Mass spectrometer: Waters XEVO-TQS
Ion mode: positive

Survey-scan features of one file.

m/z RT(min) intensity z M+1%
694.692 0.84 3.1e7 - -
536.205 0.84 2.8e7 - -
694.756 0.88 2.6e7 - -
515.850 0.90 3.0e7 - -
240.266 0.91 2.9e7 - -
240.330 0.91 2.8e7 - -
612.377 0.91 2.5e7 - -
609.433 0.93 3.0e7 - -
408.693 0.93 2.7e7 - -
737.193 0.99 3.0e7 - -
715.878 1.03 2.7e7 - -
535.885 1.05 3.0e7 - -
535.757 1.05 2.8e7 - -
833.074 1.07 2.7e7 - -
832.562 1.12 2.7e7 - -
833.010 1.12 2.7e7 - -
536.141 1.12 2.6e7 - -
694.756 1.14 2.6e7 - -
694.628 1.18 2.9e7 - -
715.942 1.22 2.8e7 - -
716.006 1.22 2.7e7 - -
736.617 1.24 3.0e7 - -
408.693 1.26 2.7e7 - -
409.461 1.26 2.5e7 - -
362.666 1.29 3.2e7 - -
459.775 1.29 2.8e7 - -
240.394 1.31 2.7e7 - -
611.481 1.35 3.7e7 - -
759.595 1.35 3.7e7 - -
686.307 1.35 3.6e7 - -
760.043 1.35 3.5e7 - -
759.531 1.35 3.4e7 - -
759.403 1.35 3.3e7 - -
683.426 1.35 3.3e7 - -
759.275 1.35 3.1e7 - -
686.371 1.35 3.1e7 - -
760.171 1.35 3.0e7 - -
611.609 1.37 3.9e7 - -
831.922 1.37 3.6e7 - -
831.794 1.37 3.4e7 - -
831.986 1.37 3.4e7 - -
759.659 1.37 3.2e7 - -
831.730 1.37 3.1e7 - -
832.050 1.39 3.2e7 - -
453.246 1.41 1.3e8 - -
453.182 1.41 1.3e8 - -
453.118 1.41 1.3e8 - -
453.054 1.41 1.3e8 - -
452.990 1.41 1.3e8 - -
452.926 1.41 1.3e8 - -
452.862 1.41 1.3e8 - -
452.798 1.41 1.3e8 - -
452.670 1.41 1.3e8 - -
452.606 1.41 1.3e8 - -
452.734 1.41 1.3e8 - -
453.310 1.41 1.3e8 - -
453.374 1.41 1.3e8 - -
452.542 1.41 1.2e8 - -
453.438 1.41 1.2e8 - -
453.502 1.41 1.0e8 - -
453.566 1.41 8.3e7 - -
415.094 1.41 7.6e7 - -
414.902 1.41 7.5e7 - -
415.030 1.41 7.3e7 - -
415.158 1.41 7.3e7 - -
148.908 1.41 7.0e7 - -
414.966 1.41 7.0e7 - -
414.774 1.41 6.9e7 - -
453.630 1.41 6.9e7 - -
453.694 1.41 6.9e7 - -
415.222 1.41 6.8e7 - -
414.838 1.41 6.8e7 - -
149.036 1.41 6.7e7 - -
454.142 1.41 6.5e7 - -
453.886 1.41 6.4e7 - -
415.286 1.41 6.4e7 - -
454.014 1.41 6.3e7 - -
453.822 1.41 6.2e7 - -
453.950 1.41 6.2e7 - -
454.078 1.41 6.1e7 - -
149.100 1.41 6.0e7 - -
415.350 1.41 6.0e7 - -
148.844 1.41 5.9e7 - -
453.758 1.41 5.6e7 - -
714.406 1.41 3.3e7 - -
148.972 1.43 6.0e7 - -
149.164 1.43 5.9e7 - -
712.486 1.45 3.3e7 - -
709.285 1.45 3.0e7 - -
303.644 1.52 6.9e7 - -
388.016 1.52 2.9e7 - -
334.692 1.54 6.3e7 - -
240.266 1.54 5.6e7 - -
240.202 1.54 5.5e7 - -
240.138 1.54 5.2e7 - -
240.330 1.54 5.1e7 - -
240.394 1.54 5.1e7 - -
240.074 1.54 5.1e7 - -
240.010 1.54 5.0e7 - -
362.666 1.54 5.0e7 - -
239.946 1.54 4.7e7 - -
239.882 1.54 4.4e7 - -
240.458 1.54 4.3e7 - -
305.692 1.54 4.3e7 - -
334.756 1.54 3.6e7 - -
240.522 1.54 3.4e7 - -
388.272 1.54 3.4e7 - -
388.144 1.54 3.3e7 - -
388.208 1.54 3.3e7 - -
388.336 1.54 3.2e7 - -
388.080 1.54 3.1e7 - -
326.433 1.54 2.7e7 - -
326.241 1.54 2.7e7 - -
387.952 1.54 2.7e7 - -
240.586 1.54 2.6e7 - -
305.756 1.54 2.5e7 - -
239.818 1.56 4.1e7 - -
362.730 1.56 3.4e7 - -
239.754 1.56 3.3e7 - -
388.464 1.56 3.1e7 - -
388.528 1.56 3.0e7 - -
388.400 1.56 2.9e7 - -
346.150 1.56 2.5e7 - -
148.972 1.60 2.9e7 - -
149.100 1.60 2.8e7 - -
148.780 1.60 2.7e7 - -
148.716 1.60 2.6e7 - -
149.228 1.60 2.6e7 - -
148.844 1.60 2.6e7 - -
736.488 1.77 3.7e7 - -
737.961 1.79 3.8e7 - -
738.089 1.79 3.7e7 - -
737.705 1.79 3.6e7 - -
738.025 1.79 3.5e7 - -
738.153 1.79 3.4e7 - -
738.281 1.79 3.1e7 - -
712.550 1.79 2.9e7 - -
833.714 1.79 2.9e7 - -
833.202 1.79 2.8e7 - -
327.394 1.79 2.8e7 - -
737.833 1.81 3.8e7 - -
737.769 1.81 3.7e7 - -
737.897 1.81 3.7e7 - -
832.818 1.81 3.4e7 - -
831.602 1.81 3.3e7 - -
832.946 1.81 3.2e7 - -
833.010 1.81 3.2e7 - -
832.562 1.81 3.2e7 - -
833.074 1.81 3.1e7 - -
832.434 1.81 3.0e7 - -
834.034 1.81 3.0e7 - -
831.538 1.81 3.0e7 - -
832.370 1.81 2.9e7 - -
692.323 1.83 3.4e7 - -
832.498 1.83 3.3e7 - -
832.242 1.83 3.2e7 - -
760.235 1.83 3.2e7 - -
832.882 1.83 3.2e7 - -
832.690 1.83 3.1e7 - -
833.586 1.83 2.9e7 - -
832.626 1.83 2.9e7 - -
832.306 1.83 2.9e7 - -
834.098 1.83 2.8e7 - -
686.435 1.83 2.8e7 - -
833.906 1.83 2.6e7 - -
833.970 1.83 2.6e7 - -
736.680 1.85 5.6e7 - -
737.193 1.85 5.5e7 - -
736.617 1.85 4.8e7 - -
831.986 1.85 3.9e7 - -
737.385 1.85 3.8e7 - -
737.641 1.85 3.6e7 - -
694.756 1.85 2.8e7 - -
694.884 1.85 2.7e7 - -
737.065 1.87 6.5e7 - -
736.937 1.87 6.3e7 - -
737.001 1.87 6.3e7 - -
736.745 1.87 6.1e7 - -
736.809 1.87 6.1e7 - -
737.129 1.87 6.1e7 - -
736.873 1.87 6.0e7 - -
737.257 1.87 5.0e7 - -
736.553 1.87 4.8e7 - -
737.321 1.87 4.3e7 - -
737.577 1.87 4.1e7 - -
737.513 1.87 4.0e7 - -
408.821 1.87 3.9e7 - -
737.449 1.87 3.7e7 - -
738.217 1.87 3.3e7 - -
833.842 1.87 2.7e7 - -
694.820 1.88 2.8e7 - -
715.366 1.90 4.0e7 - -
715.558 1.90 2.8e7 - -
715.622 1.92 2.9e7 - -
715.750 1.92 2.9e7 - -
686.499 1.92 2.7e7 - -
715.430 1.94 3.5e7 - -
833.138 1.94 2.8e7 - -
715.942 1.94 2.8e7 - -
734.312 2.00 3.5e7 - -
